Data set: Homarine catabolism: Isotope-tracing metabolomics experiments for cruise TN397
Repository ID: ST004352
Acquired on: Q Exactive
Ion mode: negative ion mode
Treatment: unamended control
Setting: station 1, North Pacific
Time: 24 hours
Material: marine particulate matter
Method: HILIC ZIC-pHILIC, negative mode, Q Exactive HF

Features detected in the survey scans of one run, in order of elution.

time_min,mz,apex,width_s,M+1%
7.21,80.0242,3.9e4,11,-
7.22,61.0037,1.2e5,17,-
7.22,61.0104,5.0e4,6,-
7.24,169.0514,5.7e4,45,-
7.24,127.9472,4.1e4,11,-
7.25,134.0545,4.1e4,14,-
7.27,100.9846,1.1e5,92,-
7.29,80.0107,5.5e4,67,-
7.30,232.9247,6.3e4,29,-
7.30,82.9598,4.0e4,18,-
7.32,200.0575,4.7e4,29,-
7.33,108.0557,2.3e5,43,-
7.33,111.0554,1.9e5,15,-
7.33,164.0460,1.2e5,5,-
7.33,213.0894,8.0e4,12,-
7.33,92.0324,7.5e4,29,-
7.33,191.0569,7.5e4,17,-
7.33,119.0341,6.4e4,23,-
7.33,194.9395,5.6e4,48,-
7.33,129.0548,4.9e4,56,-
7.33,140.0708,4.1e4,7,-
7.36,221.0395,5.8e4,19,-
7.36,208.9343,5.5e4,25,-
7.38,114.9352,1.1e5,15,-
7.38,213.0737,5.7e4,7,-
7.38,61.0365,4.7e4,14,-
7.38,164.0348,4.1e4,18,-
7.39,129.0297,4.4e4,51,-
7.41,248.7666,5.8e4,4,-
7.41,78.9657,4.6e4,18,-
7.41,228.0698,4.3e4,18,-
7.42,215.0096,4.0e4,23,-
7.49,117.0194,6.7e4,10,-
7.49,199.0620,3.9e4,11,-
7.50,199.0735,5.1e4,20,-
7.52,203.0935,6.8e4,25,-
7.52,179.0570,6.4e4,8,-
7.52,205.0728,4.7e4,13,-
7.52,131.0435,4.3e4,24,-
7.53,115.0139,5.5e4,48,-
7.53,196.0626,4.0e4,7,-
7.59,61.9981,7.4e4,5,-
7.59,97.0033,4.1e4,13,-
7.62,141.0184,8.4e4,10,-
7.62,228.0890,4.8e4,36,-
7.62,121.0033,4.7e4,19,-
7.64,118.0401,3.8e5,23,-
7.64,256.0862,1.3e5,27,-
7.64,142.0402,7.1e4,11,-
7.64,143.0355,5.3e4,23,-
7.64,155.0357,4.9e4,20,-
7.64,154.0615,4.4e4,22,-
7.64,176.0824,4.3e4,24,-
7.65,76.9869,3.2e5,10,-
7.65,161.0449,3.0e5,20,-
7.65,90.0087,2.7e5,27,-
7.65,129.0183,1.6e5,6,-
7.65,162.0779,1.6e5,11,-
7.65,117.0196,7.5e4,7,-
7.65,150.0301,7.4e4,12,-
7.65,178.0617,6.5e4,61,-
7.65,80.0243,6.4e4,21,-
7.65,132.0195,5.3e4,22,-
7.65,85.0032,4.3e4,17,-
7.65,165.0411,4.0e4,6,-
7.67,96.0193,4.3e4,28,-
7.67,176.0573,4.0e4,30,-
7.70,193.0724,6.4e4,4,-
7.70,68.0243,6.3e4,11,-
7.70,63.9914,5.3e4,21,-
7.70,146.0462,5.1e4,32,-
7.72,140.9852,1.2e5,38,-
7.72,235.9536,9.8e4,10,-
7.73,91.0026,3.9e4,11,-
7.75,129.0183,2.6e5,6,-
7.75,115.0391,1.9e5,13,-
7.76,139.0158,3.4e5,6,-
7.76,141.0184,1.5e5,6,-
7.76,109.0050,6.1e4,7,-
7.76,97.0284,5.7e4,9,-
7.76,302.0010,5.6e4,12,-
7.78,332.9957,9.2e4,14,-
7.78,101.0234,9.1e4,20,-
7.78,61.0366,5.7e4,23,-
7.79,114.9353,1.1e5,20,-
7.79,74.9927,1.0e5,13,-
7.79,126.9863,9.4e4,6,-
7.79,79.9562,8.8e4,6,-
7.79,119.0341,7.6e4,15,-
7.79,61.0106,5.3e4,23,-
7.79,61.0101,4.1e4,4,-
7.81,242.1043,4.1e4,10,-
7.81,208.9345,4.0e4,17,-
7.84,155.0012,2.7e5,9,-
7.84,232.9248,6.4e4,18,-
7.84,249.1780,4.7e4,8,-
7.85,122.0714,6.4e4,13,-
7.85,94.9307,4.6e4,12,-
7.85,171.1384,4.4e4,22,-
7.87,154.9467,2.3e5,20,-
7.87,116.9276,1.4e5,132,-
7.87,170.9963,1.2e5,29,-
7.87,248.7662,6.6e4,10,-
7.87,211.9121,4.4e4,10,-
7.87,157.0115,4.1e4,21,-
7.88,68.0243,5.2e4,22,-
7.90,62.0120,5.8e4,21,-
7.90,91.0389,5.7e4,32,-
7.90,158.0353,4.3e4,6,-
7.90,227.0854,4.0e4,9,-
7.91,206.0466,4.8e4,23,-
7.91,129.0548,4.2e4,20,-
7.91,93.0003,4.0e4,9,-
7.93,120.0557,4.7e5,22,-
7.93,61.0270,8.6e4,26,-
7.93,188.0575,6.6e4,12,-
7.96,174.9542,7.2e4,19,-
7.96,151.0506,4.4e4,27,-
7.98,116.0707,2.3e5,15,-
7.99,96.9764,3.9e5,23,-
7.99,173.9570,8.3e4,21,-
8.01,93.0447,5.5e4,14,-
8.01,85.0396,5.2e4,14,-
8.01,149.0825,4.8e4,27,-
8.01,115.0503,4.2e4,15,-
8.02,178.0716,3.6e5,14,-
8.04,213.0738,6.7e4,8,-
8.05,168.0495,1.3e5,147,-
8.05,108.9955,8.8e4,6,-
8.05,129.0296,4.9e4,15,-
8.05,213.0885,4.5e4,6,-
8.07,78.9657,5.6e4,27,-
8.07,164.0348,5.4e4,25,-
8.07,117.0910,4.3e4,9,-
8.10,141.0007,5.5e4,23,-
8.16,61.0362,9.0e4,8,-
8.19,119.0241,1.3e5,33,-
8.19,216.0890,1.2e5,8,-
8.19,114.9353,7.7e4,9,-
8.19,178.0617,4.7e4,5,-
8.21,61.0043,1.5e5,7,-
8.21,356.8759,6.1e4,5,-
8.22,135.9442,4.6e5,114,-
8.24,184.8224,1.7e5,27,-
8.24,255.8818,7.4e4,9,-
8.25,182.8245,3.0e5,28,-
8.25,330.8620,7.2e4,11,-
8.25,61.0430,6.6e4,18,-
8.27,215.0740,9.6e4,9,-
8.28,95.0240,3.9e5,10,-
8.28,125.0347,2.4e5,10,-
8.28,85.0284,1.8e5,51,-
8.28,72.9920,1.8e5,6,-
8.28,135.0555,1.6e5,13,-
8.28,119.0605,1.1e5,17,-
8.28,79.0291,6.8e4,9,-
8.30,122.0350,3.7e5,15,-
8.30,61.1149,3.4e5,20,-
8.30,90.0087,3.1e5,10,-
8.30,114.0187,1.5e5,16,-
8.30,172.0623,1.5e5,14,-
8.30,184.0624,8.9e4,16,-
8.31,162.8403,1.1e5,21,-
8.31,61.0109,9.6e4,7,-
8.33,111.0554,3.3e5,18,-
8.33,160.8423,2.0e5,21,-
8.33,80.9536,1.9e5,14,-
8.33,78.9542,1.7e5,14,-
8.33,78.9046,1.3e5,13,-
8.33,222.7647,1.2e5,17,-
8.33,92.0495,1.1e5,91,-
8.33,253.8839,1.1e5,25,-
8.33,174.9062,9.0e4,23,-
8.35,76.9869,4.2e5,8,-
8.35,74.0236,2.4e5,70,-
8.35,76.0029,1.8e5,9,-
8.35,160.0622,1.6e5,10,-
8.35,61.0359,1.4e5,14,-
8.35,96.9838,1.4e5,84,-
8.35,190.0731,1.4e5,14,-
8.35,96.9107,1.3e5,10,-
8.35,165.0776,1.3e5,13,-
8.35,160.0509,1.3e5,22,-
8.35,73.0158,1.1e5,14,-
8.35,202.0732,1.1e5,13,-
8.35,164.0458,7.7e4,8,-
8.37,91.0210,2.4e5,87,-
8.37,167.0570,2.1e5,198,-
8.37,107.0371,1.4e5,14,-
8.37,61.0270,1.2e5,34,-
8.37,213.0734,1.2e5,11,-
8.37,158.8443,1.2e5,16,-
8.37,94.9127,1.1e5,15,-
8.37,142.0402,7.9e4,14,-
8.37,266.7343,7.9e4,8,-
8.38,171.0670,4.1e5,21,-
8.38,301.8891,2.8e5,9,-
8.38,178.8436,2.6e5,22,-
8.38,180.8416,2.5e5,25,-
8.38,303.8868,2.4e5,5,-
8.38,180.8265,1.7e5,27,-
8.38,173.0462,1.6e5,10,-
8.38,94.0287,1.4e5,14,-
8.38,158.0466,1.3e5,15,-
8.38,200.0940,1.3e5,9,-
8.38,100.0393,1.3e5,19,-
8.38,301.6835,1.2e5,31,-
8.38,161.0827,1.1e5,21,-
8.38,139.0505,1.0e5,9,-
8.38,213.0892,8.8e4,8,-
8.38,214.0807,8.6e4,30,-
8.38,174.0666,7.5e4,16,-
8.40,84.0080,2.4e5,70,-
8.40,177.8691,1.1e5,12,-
8.40,305.6797,9.1e4,13,-
8.40,255.8819,8.3e4,28,-
8.40,100.0029,8.2e4,11,-
8.41,292.0051,1.1e5,21,-
8.41,114.9353,8.5e4,13,-
8.43,61.0175,4.5e5,12,-
8.43,96.9764,4.4e5,33,-
8.43,80.8773,2.7e5,11,-
8.43,78.8808,2.2e5,4,-
8.43,102.0550,2.1e5,84,-
8.43,174.0779,5.8e4,8,-
8.44,87.0440,3.7e5,93,-
8.44,115.0755,3.2e5,84,-
8.44,61.0037,1.7e5,28,-
8.44,121.0286,1.5e5,32,-
8.44,176.9041,1.2e5,31,-
8.44,290.0071,1.0e5,22,-
8.44,78.9657,5.9e4,41,-
8.46,262.7389,1.7e5,17,-
8.46,264.7369,1.6e5,18,-
8.46,303.6816,1.5e5,32,-
8.47,218.8960,8.8e4,26,-
8.47,284.2683,5.8e4,26,-
8.50,155.0012,2.7e5,9,-
8.50,141.0006,6.3e4,7,-
8.50,256.8793,5.2e4,24,-
8.52,72.0080,7.7e4,46,-
8.54,76.0029,1.0e5,19,-
8.54,96.0080,8.5e4,57,-
8.54,116.0707,6.0e4,23,-
8.54,94.9308,5.8e4,5,-
8.55,93.0083,2.7e5,22,-
8.55,187.0621,1.2e5,7,-
8.55,104.0243,1.1e5,11,-
8.55,133.0398,1.0e5,16,-
8.55,133.0591,8.0e4,11,-
8.55,120.0193,7.0e4,11,-
8.55,123.0667,6.7e4,7,-
8.55,136.0395,6.4e4,7,-
8.55,156.0560,6.2e4,14,-
8.55,148.0622,5.5e4,45,-
8.55,122.0715,4.3e4,8,-
8.57,164.0823,7.4e4,24,-
8.57,151.0618,7.4e4,23,-
8.57,95.0604,6.3e4,35,-
8.57,191.0935,6.2e4,16,-
8.57,82.9598,5.7e4,8,-
8.57,248.7668,5.1e4,5,-
8.57,80.0107,5.0e4,31,-
8.57,211.9124,4.6e4,8,-
8.58,61.0274,8.3e4,6,-
8.60,154.0866,5.2e4,38,-
8.61,63.9995,9.9e4,53,-
8.63,101.0346,6.1e4,22,-
8.66,90.0087,4.1e5,5,-
8.66,147.0669,3.7e5,14,-
8.66,175.0619,2.2e5,7,-
8.66,134.0715,1.7e5,11,-
8.66,152.0459,1.3e5,10,-
8.66,185.0829,1.3e5,4,-
8.66,108.0386,1.2e5,5,-
8.66,200.0938,1.2e5,3,-
8.66,202.0732,1.1e5,12,-
8.66,158.0466,1.1e5,7,-
8.66,117.0191,1.1e5,7,-
8.66,184.0624,1.0e5,4,-
8.66,138.0301,9.9e4,12,-
8.66,107.0369,9.8e4,29,-
8.66,135.0555,9.7e4,28,-
8.66,94.0036,7.1e4,15,-
8.66,183.0672,6.9e4,27,-
8.66,123.0190,6.6e4,80,-
8.66,216.0890,6.6e4,46,-
8.66,191.0569,5.1e4,14,-
8.66,188.0933,4.8e4,14,-
8.66,203.0934,4.2e4,5,-
8.67,135.0667,1.6e5,7,-
8.67,160.0622,1.2e5,5,-
8.67,179.0570,8.5e4,12,-
8.67,139.0505,8.3e4,12,-
8.67,164.0459,6.9e4,43,-
8.67,109.0509,6.1e4,17,-
8.67,185.9492,5.6e4,19,-
8.67,115.0503,5.0e4,36,-
8.67,79.0290,4.4e4,13,-
8.67,129.0297,4.3e4,33,-
8.67,116.0343,4.0e4,12,-
8.69,301.8890,9.2e4,8,-
8.72,150.0301,7.0e4,25,-
8.72,180.0523,5.9e4,10,-
8.74,99.0189,2.2e5,56,-
8.74,330.8620,9.9e4,30,-
8.74,79.9562,4.1e4,21,-
8.75,90.9703,2.1e5,55,-
8.75,332.8598,1.1e5,36,-
8.75,74.9927,1.1e5,46,-
8.75,337.9067,7.8e4,14,-
8.75,117.0911,4.7e4,31,-
8.77,96.9764,4.3e5,12,-
8.77,94.0400,7.5e4,16,-
8.77,200.0939,6.9e4,43,-
8.77,135.9701,6.2e4,41,-
8.77,112.0506,5.5e4,12,-
8.77,126.0300,5.2e4,8,-
8.77,115.0059,4.1e4,37,-
8.78,61.0359,1.0e5,17,-
8.81,100.9846,1.1e5,38,-
8.83,154.9467,1.5e5,15,-
8.83,210.0593,6.7e4,37,-
8.83,173.9570,5.7e4,10,-
8.83,117.0448,4.5e4,6,-
8.83,105.0184,4.4e4,15,-
8.84,201.0779,7.9e4,12,-
8.84,93.0277,4.7e4,23,-
8.84,242.1041,4.5e4,20,-
8.84,193.0729,4.4e4,7,-
8.84,228.0890,4.2e4,12,-
8.86,121.0286,1.3e5,52,-
8.86,95.9750,7.2e4,77,-
8.88,116.9276,1.3e5,26,-
8.88,77.9685,5.9e4,43,-
8.88,171.1385,4.7e4,43,-
8.88,174.9544,4.4e4,14,-
8.89,165.0188,9.1e4,28,-
8.89,79.0290,5.8e4,25,-
8.89,116.0344,5.0e4,6,-
8.89,61.2216,4.6e4,9,-
8.89,232.9249,4.0e4,16,-
8.91,101.0234,8.7e4,21,-
8.91,61.0089,5.4e4,27,-
8.91,82.9599,5.3e4,27,-
8.91,93.0003,4.1e4,18,-
8.92,61.0175,2.1e5,13,-
8.92,160.0973,5.5e4,10,-
8.92,68.0243,5.2e4,10,-
8.92,158.0717,5.1e4,31,-
8.92,204.0887,4.8e4,43,-
8.94,101.0597,1.8e5,52,-
8.94,214.0805,7.7e4,28,-
8.94,115.0292,5.2e4,45,-
8.95,110.0238,6.0e4,50,-
8.97,96.9763,4.0e5,40,-
8.97,117.0448,4.2e4,32,-
8.97,126.0300,3.9e4,28,-
8.98,61.0431,5.0e4,52,-
9.00,61.0271,7.7e4,22,-
9.02,176.0825,4.8e4,7,-
9.02,284.2681,4.4e4,18,-
9.05,140.0708,4.0e4,16,-
9.06,156.0560,7.0e4,13,-
9.06,185.0828,6.8e4,41,-
9.06,146.0545,5.1e4,30,-
9.06,74.9608,5.0e4,50,-
9.06,129.0548,4.2e4,31,-
9.08,170.9963,6.6e4,35,-
9.08,71.0127,5.1e4,24,-
9.09,169.8334,9.2e4,18,-
9.09,174.0667,6.1e4,55,-
9.09,210.0784,5.2e4,15,-
9.09,201.0778,5.2e4,30,-
9.09,193.0727,4.0e4,12,-
9.09,155.0356,3.9e4,8,-
9.11,120.0557,3.9e5,26,-
9.11,134.0351,3.2e5,42,-
9.11,122.0350,2.9e5,17,-
9.11,140.0457,7.7e4,54,-
9.11,174.0779,7.7e4,11,-
9.11,213.0737,7.2e4,6,-
9.11,123.0667,6.9e4,31,-
9.11,179.0569,5.5e4,32,-
9.11,203.0934,4.8e4,30,-
9.11,68.0243,4.5e4,7,-
9.12,61.0175,4.2e5,6,-
9.14,151.0254,3.4e5,11,-
9.14,136.8908,1.4e5,50,-
9.15,134.8938,4.2e5,71,-
9.15,125.0347,1.3e5,45,-
9.15,132.8670,9.2e4,18,-
9.15,183.9511,4.8e4,62,-
9.17,167.8361,7.2e4,29,-
9.17,191.0569,5.3e4,16,-
9.17,213.0891,5.1e4,10,-
9.19,61.0270,7.0e4,13,-
9.20,182.9296,8.2e4,17,-
9.20,78.9657,5.4e4,35,-
9.20,134.8644,5.4e4,52,-
